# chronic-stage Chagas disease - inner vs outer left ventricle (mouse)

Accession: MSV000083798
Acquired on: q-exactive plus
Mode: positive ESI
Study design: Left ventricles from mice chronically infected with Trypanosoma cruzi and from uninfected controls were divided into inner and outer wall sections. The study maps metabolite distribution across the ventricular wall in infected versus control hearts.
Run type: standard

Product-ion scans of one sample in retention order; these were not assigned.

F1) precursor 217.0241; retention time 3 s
199.0136:100 217.0240:41 128.0130:29

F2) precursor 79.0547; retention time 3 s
79.0547:100 53.0393:30 77.0390:9 51.0237:9 50.0158:2 52.0189:1 63.9984:1 55.0184:1

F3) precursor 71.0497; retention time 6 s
71.0497:100 53.0393:15 53.0029:3 53.9980:1 62.0338:1

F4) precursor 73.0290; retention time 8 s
55.0549:100 73.0289:20 55.0186:12 53.0393:5 58.0420:4 61.0111:3

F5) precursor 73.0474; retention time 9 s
55.0549:100 55.0185:12 73.0473:6 53.0393:6 58.0420:5 61.0111:2

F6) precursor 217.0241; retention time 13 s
199.0136:100 217.0241:41 128.0131:30 171.0184:2

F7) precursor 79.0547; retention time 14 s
56.9655:100 76.5156:28 67.5104:21 79.0546:13 72.9376:12 58.5052:7 73.9381:5 60.0451:5 53.0393:4 74.9384:4 63.9984:4 57.9355:3 74.9759:2

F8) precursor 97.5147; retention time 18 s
86.0067:100 56.9429:56 72.9376:37 70.9423:15 77.0016:13 95.0119:9 56.9654:9 88.9528:8 55.9351:7 90.9481:6 87.0044:3

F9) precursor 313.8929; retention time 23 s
272.8663:100 90.9480:67 118.9426:60 290.8768:59 267.8144:52 187.8826:37 136.9530:32 290.8302:32 200.8821:28 246.8872:27 164.9478:26 228.8767:26 74.9532:22 146.9371:10 72.9376:9 262.8824:8 244.8714:7 56.9428:7

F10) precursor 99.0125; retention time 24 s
87.0044:100 72.9376:21 88.0045:21 77.9992:16 90.9480:11 97.0098:10 96.0096:10 57.9354:3 55.9351:3

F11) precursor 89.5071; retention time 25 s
87.0044:100 72.9376:39 77.9992:16 55.9351:6 71.9298:2

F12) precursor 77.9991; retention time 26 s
72.9376:100 70.1093:17 55.9351:6 71.5228:4 66.7567:3 74.9858:3

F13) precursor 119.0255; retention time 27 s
91.0545:100 72.9377:19 113.9635:16 90.9480:14 77.9336:13 76.9334:7 95.9442:6 56.9429:3 94.9437:2 108.9586:2

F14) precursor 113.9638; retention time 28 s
72.9376:100 90.9480:20 113.9638:11

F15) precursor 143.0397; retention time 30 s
114.9659:100 72.9376:91 120.0236:82 56.9429:75 73.9381:54 113.9638:50 57.9433:47 90.9480:40 132.9765:32 97.0079:27 91.9484:24 118.9673:22 138.0341:17 78.9975:14 131.9748:12 102.0132:8 55.0549:7 97.0651:6

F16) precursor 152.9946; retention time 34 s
111.9684:100 70.9423:88 129.9787:24 108.9611:23 88.9527:23 111.0442:5 125.0597:3 113.9638:3 65.0391:3 72.9376:2 107.9600:2 107.0857:2

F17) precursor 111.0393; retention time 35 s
88.0046:100 97.0098:63 87.0044:8 55.0549:4 69.0704:3 106.0148:3 83.0494:3 78.9994:3 57.9354:2 55.0185:2

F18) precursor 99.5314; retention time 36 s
88.0045:100 97.0098:54 87.0043:9 57.9355:6 72.9377:5 83.0132:4 71.0496:4 55.0549:4 56.0502:4 83.0497:4 74.9382:3 55.0184:3 78.9990:3 56.9654:3 90.9480:2 72.0813:2 84.9460:2

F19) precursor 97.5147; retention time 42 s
86.0067:100 56.9654:55 56.9429:30 72.9376:29 70.9423:15 77.0015:15 88.9527:10 95.0118:10 90.9481:7 70.0657:6 55.9352:5 55.0550:4 87.0045:3 74.9980:3 69.0341:3 55.0184:2

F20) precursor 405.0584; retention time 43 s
173.9846:100 215.9949:80 276.0157:75 234.0053:33 197.9845:27 346.0210:27 382.0421:16 155.9739:16 131.9742:14 132.9582:12 127.9793:12 227.9950:11 286.0003:10 258.0051:10 294.0263:10 82.0655:8 181.9896:8 239.9947:7

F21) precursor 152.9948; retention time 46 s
111.9685:100 70.9423:88 108.9612:36 88.9527:29 129.9788:29 111.0442:8 113.9639:4 125.0598:4 107.9600:3 106.9632:3 65.0392:3 72.9376:2 93.0701:2 107.0856:2

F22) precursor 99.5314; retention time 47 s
88.0045:100 97.0098:47 87.0044:8 72.9376:6 57.9355:4 78.9992:4 83.0131:3 55.0549:3 90.9481:3 71.0496:3 74.9383:3 56.0501:2 56.9655:2

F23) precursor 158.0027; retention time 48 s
125.0025:100 111.9684:95 106.9921:73 97.0079:68 129.9788:31 78.9975:31 70.9423:29 54.9476:21 88.9527:15 139.9631:7 116.9474:3 53.9398:3 60.9870:3 115.9641:3 158.0030:2 113.9841:2 75.9359:2 147.9893:2

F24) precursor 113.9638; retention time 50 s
72.9376:100 90.9480:20 113.9638:11

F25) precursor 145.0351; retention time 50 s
121.9662:100 62.9297:45 103.9558:18

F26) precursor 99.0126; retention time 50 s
87.0044:100 88.0046:23 72.9376:20 77.9992:16 90.9480:11 96.0096:10 97.0098:10 71.0497:3 55.9350:3 57.9355:3

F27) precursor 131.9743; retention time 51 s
122.0192:100 99.0035:51 90.9036:16 97.0079:10 78.9975:9 80.9931:7 104.0088:6 60.9871:6 72.9376:3 131.9741:3

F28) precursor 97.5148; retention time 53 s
86.0067:100 56.9654:52 56.9429:27 72.9376:27 70.9423:15 77.0016:13 95.0119:11 88.9527:8 90.9480:6 70.0656:5 55.9350:5 55.0186:3 87.0043:3 74.9982:2 69.0453:2 79.0546:2

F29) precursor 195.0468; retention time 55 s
109.9588:100 153.9482:27 171.9586:14 98.9756:5 84.0448:4 126.0550:4 116.9859:3 56.9655:2 128.9857:2

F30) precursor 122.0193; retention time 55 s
62.9297:100 122.0193:94 80.9317:55 103.9557:17 97.0078:13 94.0653:11 78.9972:10 60.9871:5 105.0336:5 98.9419:4 79.0545:3 116.9660:2 107.0727:2 72.0773:2 80.0500:2

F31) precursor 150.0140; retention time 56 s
105.9632:100 122.0193:28 150.0140:18 99.0035:12 132.0035:8 82.9474:5 98.9422:3 90.9036:2 64.9369:2

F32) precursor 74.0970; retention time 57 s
74.0969:100 56.0502:22 57.0342:16 57.0705:2 58.0658:1

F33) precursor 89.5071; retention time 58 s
87.0044:100 72.9376:33 77.9992:16 55.9350:5

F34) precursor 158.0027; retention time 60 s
125.0025:100 106.9921:72 97.0079:71 111.9684:50 78.9975:29 129.9788:16 70.9423:16 54.9476:10 88.9527:9 139.9631:3 130.0077:2 60.9870:2

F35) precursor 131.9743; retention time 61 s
122.0192:100 99.0035:60 90.9035:15 97.0079:11 78.9975:7 80.9930:6 60.9871:5 104.0090:4 131.9741:3 86.0967:2 72.9375:2

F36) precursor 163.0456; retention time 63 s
140.0297:100 139.9809:58 116.9663:50 163.0459:36 80.9455:27 121.9577:20 105.0337:12 121.9662:10 80.9318:8 98.9557:7 122.0192:7 138.0340:7 62.9297:7 145.0395:5 84.9602:5 107.0493:4 133.9643:4 115.9538:4

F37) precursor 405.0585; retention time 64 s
173.9846:100 215.9949:80 276.0157:73 234.0053:34 197.9845:29 346.0209:25 382.0422:17 155.9740:15 131.9742:13 127.9793:13 132.9581:13 227.9949:12 286.0001:9 294.0260:9 82.0656:9 258.0051:9 181.9897:9 225.9793:8

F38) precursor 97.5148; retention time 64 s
86.0068:100 56.9655:75 72.9377:30 56.9429:29 70.9423:14 77.0015:12 95.0119:11 88.9527:10 70.0656:8 90.9481:7 55.9350:6 55.0550:5 55.0185:4 69.0452:3 70.0072:3 69.0340:2 74.9981:2 79.0548:2

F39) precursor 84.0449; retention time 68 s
84.0448:100 56.0502:21 72.0284:1 55.0550:1 67.0549:1

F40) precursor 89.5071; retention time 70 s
87.0044:100 72.9376:33 77.9992:18 55.9351:6 71.9298:2

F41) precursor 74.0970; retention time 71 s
74.0969:100 56.0502:19 57.0342:13 58.0659:1 57.0705:1 59.0735:1 71.0296:1

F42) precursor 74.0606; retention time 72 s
74.0605:100 56.0502:27 57.0342:17 57.0705:2 58.0658:2 59.0736:1 71.0295:1

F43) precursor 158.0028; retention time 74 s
111.9684:100 125.0025:60 97.0079:43 106.9921:42 129.9788:31 70.9423:30 88.9527:19 54.9476:19 78.9975:17 139.9631:8 139.9239:2 53.9398:2 128.9710:2 116.9473:2 146.9815:2

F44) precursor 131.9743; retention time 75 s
122.0192:100 99.0035:57 90.9036:30 97.0078:8 80.9929:8 131.9742:7 78.9976:7 72.9377:5 60.9870:5 86.0967:3 104.0090:3

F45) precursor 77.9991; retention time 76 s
72.9376:100 55.9351:6 52.2853:4 71.6150:4 52.3307:4 59.1572:4 67.0940:4 62.2628:4 66.8151:4

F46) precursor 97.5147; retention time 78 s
86.0067:100 56.9429:60 72.9376:56 56.9655:53 77.0016:14 90.9480:13 70.9423:12 95.0119:12 55.9351:11 88.9527:9 70.0657:7 87.0042:4 74.9981:3 55.0549:3 69.0452:3 79.0547:3 69.0342:2 70.0294:2

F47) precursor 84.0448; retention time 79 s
84.0448:100 56.0502:22 72.0284:2 67.0547:1 55.0550:1

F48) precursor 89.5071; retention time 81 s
87.0043:100 72.9376:33 77.9992:18 55.9350:5

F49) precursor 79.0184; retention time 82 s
56.9655:100 67.5104:15 76.5156:13 79.0220:9 63.9984:8 58.5052:6 61.0113:2

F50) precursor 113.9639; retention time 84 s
72.9376:100 90.9480:21 113.9637:11

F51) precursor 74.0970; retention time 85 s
74.0969:100 56.0502:21 57.0342:12 57.0705:2 58.0659:2 55.9350:1 59.0735:1

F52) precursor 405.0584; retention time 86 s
173.9845:100 215.9949:81 276.0156:75 234.0052:30 197.9845:27 346.0207:25 382.0422:18 155.9737:16 131.9741:15 127.9793:12 132.9581:11 286.0000:11 227.9949:10 294.0264:10 181.9896:10 258.0049:9 239.9947:8 225.9798:8

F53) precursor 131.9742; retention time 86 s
122.0193:100 99.0035:54 90.9036:30 97.0079:8 80.9930:8 131.9744:7 78.9976:7 60.9872:5 104.0087:5 72.9377:5 86.0968:4

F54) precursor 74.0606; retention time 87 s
74.0606:100 56.0502:29 57.0342:15 58.0658:2 57.0706:2 59.0736:2 55.9351:1

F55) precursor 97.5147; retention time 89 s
56.9655:100 86.0067:87 72.9376:83 56.9429:65 90.9480:22 55.9351:14 77.0015:12 70.0656:11 70.9423:11 88.9527:9 95.0119:9 69.0340:5 55.0549:5 79.0547:4 69.0453:4 55.0186:4 56.0502:3 69.0705:3

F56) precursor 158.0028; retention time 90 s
111.9685:100 125.0025:55 106.9921:41 97.0079:39 129.9788:31 70.9423:30 54.9476:20 88.9527:19 78.9975:15 139.9631:8 116.9473:3 53.9397:2 139.9238:2 128.9711:2 106.9632:2

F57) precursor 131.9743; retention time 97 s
122.0193:100 99.0035:54 90.9036:26 97.0079:9 78.9975:7 131.9741:6 80.9931:5 104.0087:5 60.9871:3 86.0969:3 72.9377:3 108.9140:2

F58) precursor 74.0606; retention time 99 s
74.0605:100 56.0502:28 57.0342:18 58.0657:3 57.0705:2 59.0736:2 55.9351:1

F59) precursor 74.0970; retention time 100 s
74.0969:100 56.0502:21 57.0342:12 58.0658:2 57.0705:1 59.0737:1 55.9350:1

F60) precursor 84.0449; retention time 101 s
84.0448:100 56.0501:21 72.0283:1 67.0548:1 70.0941:1 55.0549:1
